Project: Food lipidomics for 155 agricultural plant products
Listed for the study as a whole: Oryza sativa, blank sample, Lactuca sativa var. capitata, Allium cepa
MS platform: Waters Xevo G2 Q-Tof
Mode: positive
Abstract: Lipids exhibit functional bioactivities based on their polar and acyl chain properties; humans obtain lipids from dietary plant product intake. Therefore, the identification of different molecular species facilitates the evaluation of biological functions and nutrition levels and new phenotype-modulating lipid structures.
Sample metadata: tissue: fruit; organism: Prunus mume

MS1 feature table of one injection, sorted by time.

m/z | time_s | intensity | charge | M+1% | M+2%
205.152 | 105 | 7.2e2 | - | - | -
437.972 | 105 | 5.7e2 | - | - | -
649.403 | 105 | 4.5e2 | - | - | -
439.352 | 105 | 3.8e2 | - | - | -
301.209 | 105 | 3.5e2 | - | - | -
190.961 | 105 | 7.9e2 | - | - | -
326.377 | 105 | 8.3e2 | - | - | -
719.306 | 105 | 6.6e2 | - | - | -
199.169 | 105 | 4.2e2 | - | - | -
687.377 | 105 | 3.3e2 | - | - | -
556.444 | 105 | 3.3e2 | - | - | -
188.961 | 105 | 1.0e3 | - | - | -
327.340 | 105 | 9.1e2 | 1 | 23 | -
427.349 | 105 | 5.8e2 | - | - | -
437.964 | 106 | 3.9e2 | - | - | -
539.341 | 106 | 3.3e2 | - | - | -
149.021 | 106 | 8.9e2 | - | - | -
438.988 | 106 | 4.5e2 | - | - | -
305.967 | 106 | 4.4e2 | - | - | -
216.023 | 106 | 3.8e2 | - | - | -
402.358 | 106 | 3.3e2 | - | - | -
471.344 | 106 | 4.0e2 | - | - | -
496.356 | 106 | 4.0e2 | - | - | -
409.347 | 107 | 6.0e2 | - | - | -
188.958 | 107 | 9.3e2 | - | - | -
512.410 | 107 | 7.0e2 | - | - | -
519.335 | 107 | 5.4e2 | - | - | -
1040.080 | 107 | 3.4e2 | - | - | -
574.361 | 108 | 8.2e2 | 1 | 44 | -
683.922 | 108 | 5.4e2 | - | - | -
169.130 | 108 | 5.2e2 | - | - | -
533.363 | 108 | 5.2e2 | - | - | -
547.369 | 109 | 9.1e2 | - | - | -
519.347 | 109 | 5.2e2 | - | - | -
155.971 | 109 | 3.3e2 | - | - | -
546.365 | 109 | 1.4e3 | - | - | -
228.232 | 109 | 1.2e3 | - | - | -
1040.319 | 109 | 5.2e2 | - | - | -
603.406 | 109 | 5.1e2 | - | - | -
249.220 | 109 | 3.9e2 | - | - | -
199.170 | 110 | 4.8e2 | - | - | -
409.023 | 110 | 4.7e2 | - | - | -
468.388 | 110 | 4.6e2 | - | - | -
742.482 | 110 | 4.5e2 | - | - | -
129.102 | 110 | 4.4e2 | - | - | -
210.061 | 110 | 4.3e2 | - | - | -
230.991 | 110 | 3.8e2 | - | - | -
458.370 | 110 | 8.9e2 | - | - | -
684.928 | 110 | 4.2e2 | - | - | -
175.019 | 110 | 3.9e2 | - | - | -
742.469 | 111 | 8.7e2 | 1 | 39 | -
437.972 | 111 | 5.9e2 | - | - | -
672.424 | 111 | 3.3e2 | - | - | -
758.468 | 111 | 9.0e2 | - | - | -
147.930 | 111 | 1.2e3 | - | - | -
199.165 | 111 | 3.7e2 | - | - | -
182.987 | 111 | 3.4e2 | - | - | -
439.348 | 112 | 5.4e2 | - | - | -
139.004 | 112 | 3.7e2 | - | - | -
456.356 | 112 | 3.7e2 | - | - | -
287.979 | 112 | 3.4e2 | - | - | -
210.056 | 112 | 4.8e2 | - | - | -
424.364 | 112 | 3.5e2 | - | - | -
320.199 | 112 | 5.2e2 | - | - | -
928.877 | 112 | 4.4e2 | - | - | -
129.019 | 113 | 6.6e2 | - | - | -
196.992 | 113 | 3.8e2 | - | - | -
441.373 | 113 | 1.2e3 | - | - | -
741.461 | 113 | 4.2e2 | - | - | -
144.981 | 113 | 4.0e2 | - | - | -
438.977 | 113 | 8.4e2 | - | - | -
684.926 | 113 | 5.0e2 | - | - | -
437.347 | 114 | 8.0e2 | - | - | -
305.966 | 114 | 3.9e2 | - | - | -
228.231 | 114 | 5.9e2 | - | - | -
363.305 | 114 | 1.1e3 | - | - | -
193.036 | 114 | 6.3e2 | - | - | -
175.023 | 114 | 4.8e2 | - | - | -
437.968 | 115 | 5.4e2 | - | - | -
454.285 | 115 | 8.8e2 | - | - | -
190.954 | 115 | 5.9e2 | - | - | -
193.033 | 116 | 6.8e2 | - | - | -
454.294 | 116 | 6.7e2 | - | - | -
169.135 | 116 | 4.6e2 | - | - | -
409.340 | 116 | 5.3e2 | - | - | -
111.092 | 116 | 3.7e2 | - | - | -
300.285 | 116 | 4.9e2 | - | - | -
216.015 | 116 | 3.4e2 | - | - | -
438.977 | 117 | 7.6e2 | - | - | -
197.000 | 117 | 5.5e2 | - | - | -
230.993 | 117 | 3.7e2 | - | - | -
438.343 | 117 | 1.1e3 | - | - | -
319.284 | 117 | 5.0e2 | - | - | -
188.960 | 117 | 7.9e2 | - | - | -
190.958 | 118 | 9.8e2 | - | - | -
197.005 | 118 | 3.8e2 | - | - | -
216.019 | 118 | 3.4e2 | - | - | -
170.128 | 118 | 8.9e2 | - | - | -
149.023 | 118 | 4.5e2 | - | - | -
603.418 | 118 | 3.5e2 | - | - | -
1035.822 | 118 | 3.4e2 | - | - | -
353.267 | 118 | 9.2e2 | - | - | -
315.255 | 118 | 6.3e2 | - | - | -
457.365 | 118 | 4.3e2 | - | - | -
274.159 | 119 | 6.7e2 | - | - | -
275.258 | 119 | 5.3e2 | - | - | -
195.135 | 119 | 3.4e2 | - | - | -
439.353 | 119 | 1.0e3 | - | - | -
171.148 | 119 | 8.7e2 | - | - | -
471.351 | 119 | 3.5e2 | - | - | -
603.409 | 119 | 3.3e2 | - | - | -
457.355 | 120 | 8.8e2 | - | - | -
165.063 | 120 | 3.4e2 | - | - | -
129.020 | 120 | 4.1e2 | - | - | -
107.069 | 120 | 3.4e2 | - | - | -
353.265 | 121 | 5.5e2 | - | - | -
471.337 | 121 | 4.0e2 | - | - | -
393.979 | 121 | 6.7e2 | - | - | -
199.166 | 121 | 5.1e2 | - | - | -
409.017 | 121 | 3.4e2 | - | - | -
620.401 | 122 | 8.3e2 | - | - | -
129.016 | 122 | 7.5e2 | - | - | -
210.060 | 122 | 4.1e2 | - | - | -
128.107 | 122 | 3.5e2 | - | - | -
409.346 | 122 | 8.1e2 | 1 | 35 | -
882.554 | 122 | 3.5e2 | - | - | -
706.468 | 123 | 1.2e3 | - | - | -
188.957 | 123 | 8.4e2 | - | - | -
193.029 | 123 | 6.7e2 | - | - | -
409.356 | 123 | 4.5e2 | - | - | -
664.458 | 123 | 4.2e2 | - | - | -
149.928 | 123 | 1.3e3 | - | - | -
650.429 | 123 | 1.0e3 | - | - | -
708.479 | 123 | 3.8e2 | - | - | -
409.341 | 124 | 6.8e2 | - | - | -
411.326 | 125 | 9.3e2 | - | - | -
393.983 | 125 | 5.8e2 | - | - | -
196.998 | 125 | 3.9e2 | - | - | -
744.500 | 125 | 3.8e2 | - | - | -
438.985 | 125 | 6.5e2 | - | - | -
678.496 | 125 | 5.0e2 | - | - | -
149.023 | 125 | 4.2e2 | - | - | -
111.091 | 125 | 3.8e2 | - | - | -
664.446 | 125 | 8.0e2 | - | - | -
707.474 | 126 | 5.2e2 | - | - | -
712.446 | 126 | 6.5e2 | - | - | -
336.235 | 126 | 3.6e2 | - | - | -
285.220 | 126 | 7.4e2 | - | - | -
456.363 | 126 | 5.1e2 | - | - | -
199.170 | 126 | 3.8e2 | - | - | -
641.378 | 126 | 3.8e2 | - | - | -
678.477 | 127 | 9.8e2 | - | - | -
216.017 | 127 | 6.9e2 | - | - | -
193.032 | 127 | 4.6e2 | - | - | -
287.980 | 127 | 3.4e2 | - | - | -
358.368 | 127 | 1.1e3 | - | - | -
456.355 | 127 | 8.5e2 | - | - | -
190.956 | 127 | 7.9e2 | - | - | -
179.068 | 127 | 6.3e2 | - | - | -
411.334 | 128 | 5.4e2 | - | - | -
1036.083 | 129 | 1.4e3 | - | - | -
312.360 | 129 | 7.4e2 | - | - | -
1035.838 | 129 | 1.4e3 | 2 | 79 | -
188.955 | 129 | 8.4e2 | - | - | -
684.929 | 129 | 4.2e2 | - | - | -
352.319 | 130 | 5.6e2 | - | - | -
1035.583 | 130 | 4.0e2 | - | - | -
567.501 | 130 | 3.4e2 | - | - | -
588.365 | 131 | 6.3e2 | - | - | -
812.336 | 131 | 5.8e2 | - | - | -
129.100 | 131 | 4.6e2 | - | - | -
300.288 | 131 | 3.8e2 | - | - | -
149.019 | 131 | 3.4e2 | - | - | -
712.469 | 132 | 3.8e2 | - | - | -
179.072 | 132 | 4.8e2 | - | - | -
620.429 | 132 | 4.5e2 | - | - | -
190.960 | 133 | 4.8e2 | - | - | -
678.474 | 133 | 4.7e2 | - | - | -
438.356 | 133 | 8.7e2 | - | - | -
650.456 | 133 | 5.9e2 | - | - | -
207.156 | 133 | 3.6e2 | - | - | -
193.027 | 134 | 4.4e2 | - | - | -
210.062 | 134 | 4.0e2 | - | - | -
496.340 | 134 | 3.3e2 | - | - | -
199.169 | 134 | 3.3e2 | - | - | -
167.106 | 134 | 3.3e2 | - | - | -
618.426 | 135 | 6.9e2 | - | - | -
319.264 | 135 | 5.0e2 | - | - | -
410.329 | 135 | 3.4e2 | - | - | -
361.279 | 135 | 5.1e2 | - | - | -
301.230 | 137 | 1.4e3 | - | - | -
283.281 | 137 | 7.5e2 | - | - | -
149.023 | 137 | 5.5e2 | - | - | -
188.956 | 137 | 9.5e2 | - | - | -
185.113 | 137 | 8.5e2 | - | - | -
1032.576 | 137 | 7.0e2 | - | - | -
263.238 | 137 | 4.0e2 | - | - | -
170.127 | 138 | 8.3e2 | - | - | -
650.440 | 138 | 4.5e2 | - | - | -
165.065 | 139 | 1.4e3 | - | - | -
409.021 | 141 | 7.0e2 | - | - | -
1159.679 | 141 | 5.9e2 | - | - | -
738.477 | 144 | 5.2e2 | - | - | -
618.428 | 145 | 5.2e2 | - | - | -
313.274 | 146 | 1.4e3 | - | - | -
403.281 | 146 | 9.3e2 | - | - | -
332.284 | 146 | 8.3e2 | - | - | -
322.284 | 146 | 6.5e2 | - | - | -
363.285 | 146 | 5.2e2 | - | - | -
285.258 | 146 | 9.1e2 | - | - | -
1154.336 | 146 | 5.2e2 | - | - | -
278.252 | 147 | 1.3e3 | - | - | -
188.960 | 147 | 6.8e2 | - | - | -
355.282 | 147 | 5.6e2 | - | - | -
301.206 | 147 | 4.1e2 | - | - | -
149.930 | 147 | 1.1e3 | - | - | -
437.964 | 147 | 9.6e2 | - | - | -
602.437 | 148 | 5.5e2 | - | - | -
129.018 | 148 | 6.4e2 | - | - | -
216.024 | 148 | 3.7e2 | - | - | -
271.272 | 148 | 5.8e2 | - | - | -
690.503 | 148 | 3.6e2 | - | - | -
332.286 | 149 | 5.6e2 | - | - | -
193.033 | 149 | 5.8e2 | - | - | -
282.279 | 150 | 1.3e3 | - | - | -
190.958 | 150 | 1.1e3 | - | - | -
393.985 | 150 | 7.5e2 | 1 | 20 | -
437.973 | 150 | 7.0e2 | - | - | -
171.151 | 150 | 5.8e2 | - | - | -
568.375 | 150 | 3.3e2 | - | - | -
169.133 | 150 | 4.9e2 | - | - | -
353.269 | 150 | 3.9e2 | - | - | -
524.366 | 151 | 4.9e2 | - | - | -
391.275 | 151 | 3.7e2 | - | - | -
438.986 | 151 | 3.4e2 | - | - | -
314.270 | 151 | 3.3e2 | - | - | -
602.431 | 151 | 6.5e2 | - | - | -
171.147 | 152 | 8.0e2 | - | - | -
270.285 | 152 | 3.5e2 | - | - | -
129.022 | 152 | 3.8e2 | - | - | -
690.500 | 152 | 8.4e2 | - | - | -
129.104 | 152 | 6.6e2 | - | - | -
393.979 | 152 | 5.2e2 | - | - | -
601.412 | 152 | 7.7e2 | - | - | -
690.479 | 153 | 9.2e2 | 1 | 46 | -
371.095 | 153 | 4.2e2 | - | - | -
381.296 | 153 | 1.0e3 | - | - | -
271.276 | 153 | 6.8e2 | - | - | -
199.167 | 153 | 4.1e2 | - | - | -
600.427 | 153 | 8.0e2 | - | - | -
604.406 | 154 | 7.6e2 | - | - | -
613.361 | 154 | 6.1e2 | - | - | -
423.363 | 154 | 5.8e2 | - | - | -
156.136 | 154 | 5.7e2 | - | - | -
437.342 | 155 | 7.7e2 | - | - | -
439.360 | 155 | 7.0e2 | - | - | -
271.281 | 155 | 4.9e2 | - | - | -
728.486 | 155 | 4.3e2 | - | - | -
193.035 | 155 | 6.3e2 | - | - | -
437.971 | 155 | 6.2e2 | - | - | -
567.380 | 155 | 5.9e2 | - | - | -
210.058 | 155 | 4.5e2 | - | - | -
601.433 | 156 | 5.7e2 | - | - | -
438.351 | 156 | 3.6e2 | - | - | -
301.215 | 156 | 6.8e2 | - | - | -
824.549 | 156 | 4.3e2 | - | - | -
690.469 | 157 | 6.9e2 | - | - | -
594.425 | 157 | 4.6e2 | - | - | -
1149.681 | 157 | 3.9e2 | - | - | -
285.214 | 158 | 7.4e2 | - | - | -
190.954 | 158 | 6.4e2 | - | - | -
279.258 | 158 | 6.7e2 | - | - | -
438.982 | 158 | 4.2e2 | - | - | -
690.484 | 158 | 4.3e2 | - | - | -
409.023 | 158 | 4.1e2 | - | - | -
279.268 | 158 | 1.3e3 | - | - | -
601.423 | 158 | 5.1e2 | - | - | -
437.979 | 158 | 4.7e2 | - | - | -
193.033 | 158 | 4.7e2 | - | - | -
1138.703 | 158 | 4.4e2 | - | - | -
129.016 | 158 | 3.9e2 | - | - | -
128.106 | 158 | 3.8e2 | - | - | -
607.296 | 159 | 1.3e3 | 1 | 43 | -
607.290 | 159 | 1.2e3 | 1 | 47 | -
183.146 | 159 | 5.8e2 | - | - | -
569.829 | 159 | 4.0e2 | - | - | -
1149.349 | 159 | 3.8e2 | - | - | -
171.143 | 159 | 1.1e3 | - | - | -
210.128 | 160 | 7.4e2 | - | - | -
391.280 | 160 | 6.4e2 | - | - | -
600.423 | 160 | 6.3e2 | - | - | -
425.330 | 160 | 4.5e2 | - | - | -
1139.708 | 160 | 3.6e2 | - | - | -
690.473 | 160 | 4.2e2 | - | - | -
129.019 | 160 | 4.0e2 | - | - | -
600.413 | 160 | 7.8e2 | - | - | -
147.028 | 160 | 5.7e2 | - | - | -
1097.620 | 160 | 5.2e2 | 1 | 62 | -
806.534 | 160 | 4.9e2 | - | - | -
1138.670 | 161 | 8.5e2 | - | - | -
1139.653 | 161 | 7.3e2 | - | - | -
567.396 | 161 | 5.3e2 | - | - | -
188.964 | 161 | 4.5e2 | - | - | -
193.036 | 161 | 4.4e2 | - | - | -
1072.578 | 161 | 3.5e2 | - | - | -
118.084 | 162 | 3.6e2 | - | - | -
210.061 | 162 | 3.5e2 | - | - | -
147.030 | 162 | 5.3e2 | - | - | -
149.931 | 162 | 1.2e3 | - | - | -
351.272 | 162 | 4.0e2 | - | - | -
1071.899 | 162 | 3.8e2 | - | - | -
301.217 | 162 | 3.8e2 | - | - | -
444.377 | 163 | 5.1e2 | - | - | -
684.929 | 163 | 4.2e2 | - | - | -
175.150 | 163 | 5.2e2 | - | - | -
216.018 | 163 | 3.7e2 | - | - | -
690.503 | 163 | 3.4e2 | - | - | -
349.263 | 163 | 3.3e2 | - | - | -
207.161 | 163 | 3.9e2 | - | - | -
271.275 | 164 | 4.2e2 | - | - | -
310.311 | 164 | 5.3e2 | - | - | -
567.383 | 164 | 8.9e2 | - | - | -
391.286 | 164 | 6.1e2 | - | - | -
437.979 | 164 | 4.9e2 | - | - | -
1139.666 | 165 | 8.5e2 | 1 | 55 | -
393.984 | 165 | 4.7e2 | - | - | -
328.320 | 165 | 9.4e2 | - | - | -
704.480 | 165 | 5.0e2 | - | - | -
486.765 | 165 | 4.4e2 | - | - | -
384.346 | 165 | 4.2e2 | - | - | -
183.147 | 165 | 3.4e2 | - | - | -
794.525 | 165 | 1.1e3 | - | - | -
169.134 | 165 | 3.9e2 | - | - | -
147.031 | 165 | 4.0e2 | - | - | -
190.960 | 166 | 1.0e3 | - | - | -
1096.626 | 166 | 7.4e2 | - | - | -
788.577 | 166 | 4.7e2 | - | - | -
171.149 | 166 | 7.3e2 | - | - | -
1096.609 | 166 | 8.0e2 | 1 | 54 | -
129.104 | 166 | 4.6e2 | - | - | -
811.520 | 166 | 4.4e2 | - | - | -
810.529 | 166 | 7.1e2 | - | - | -
301.215 | 166 | 3.7e2 | - | - | -
792.515 | 167 | 3.8e2 | - | - | -
437.975 | 167 | 7.7e2 | - | - | -
141.094 | 167 | 5.2e2 | - | - | -
207.148 | 167 | 4.7e2 | - | - | -
188.957 | 167 | 1.1e3 | - | - | -
762.488 | 167 | 7.4e2 | - | - | -
734.475 | 168 | 4.0e2 | - | - | -
111.091 | 169 | 4.1e2 | - | - | -
190.957 | 169 | 1.1e3 | - | - | -
567.388 | 169 | 6.8e2 | - | - | -
285.292 | 169 | 1.1e3 | - | - | -
810.522 | 169 | 6.2e2 | - | - | -
437.965 | 169 | 4.5e2 | - | - | -
1011.312 | 169 | 3.5e2 | - | - | -
171.145 | 170 | 5.7e2 | - | - | -
338.338 | 170 | 3.4e2 | - | - | -
763.500 | 170 | 5.4e2 | - | - | -
734.491 | 170 | 4.8e2 | - | - | -
789.546 | 170 | 4.5e2 | - | - | -
175.150 | 170 | 4.0e2 | - | - | -
199.167 | 170 | 4.0e2 | - | - | -
634.436 | 170 | 5.8e2 | - | - | -
193.157 | 170 | 5.8e2 | - | - | -
228.195 | 171 | 1.2e3 | - | - | -
285.298 | 171 | 1.1e3 | - | - | -
191.179 | 171 | 7.8e2 | - | - | -
692.493 | 171 | 5.6e2 | - | - | -
445.383 | 171 | 4.5e2 | - | - | -
165.067 | 171 | 3.8e2 | - | - | -
788.530 | 171 | 3.6e2 | - | - | -
247.168 | 171 | 8.2e2 | - | - | -
171.153 | 171 | 4.7e2 | - | - | -
244.192 | 172 | 7.0e2 | - | - | -
193.036 | 172 | 4.4e2 | - | - | -
438.974 | 172 | 3.4e2 | - | - | -
664.454 | 172 | 5.1e2 | - | - | -
149.027 | 172 | 4.8e2 | - | - | -
743.448 | 172 | 4.3e2 | - | - | -
442.384 | 173 | 4.4e2 | - | - | -
441.368 | 174 | 1.3e3 | - | - | -
171.149 | 174 | 6.5e2 | - | - | -
848.573 | 174 | 4.0e2 | - | - | -
743.459 | 174 | 4.7e2 | - | - | -
730.499 | 174 | 3.6e2 | - | - | -
423.362 | 175 | 6.7e2 | - | - | -
207.161 | 175 | 4.0e2 | - | - | -
423.353 | 175 | 5.9e2 | - | - | -
424.363 | 175 | 5.1e2 | - | - | -
147.026 | 175 | 4.7e2 | - | - | -
794.519 | 175 | 5.3e2 | - | - | -
437.976 | 175 | 4.8e2 | - | - | -
599.394 | 175 | 5.2e2 | - | - | -
213.186 | 175 | 4.2e2 | - | - | -
310.310 | 176 | 1.2e3 | - | - | -
796.539 | 176 | 6.4e2 | - | - | -
167.107 | 176 | 3.4e2 | - | - | -
583.419 | 176 | 8.3e2 | - | - | -
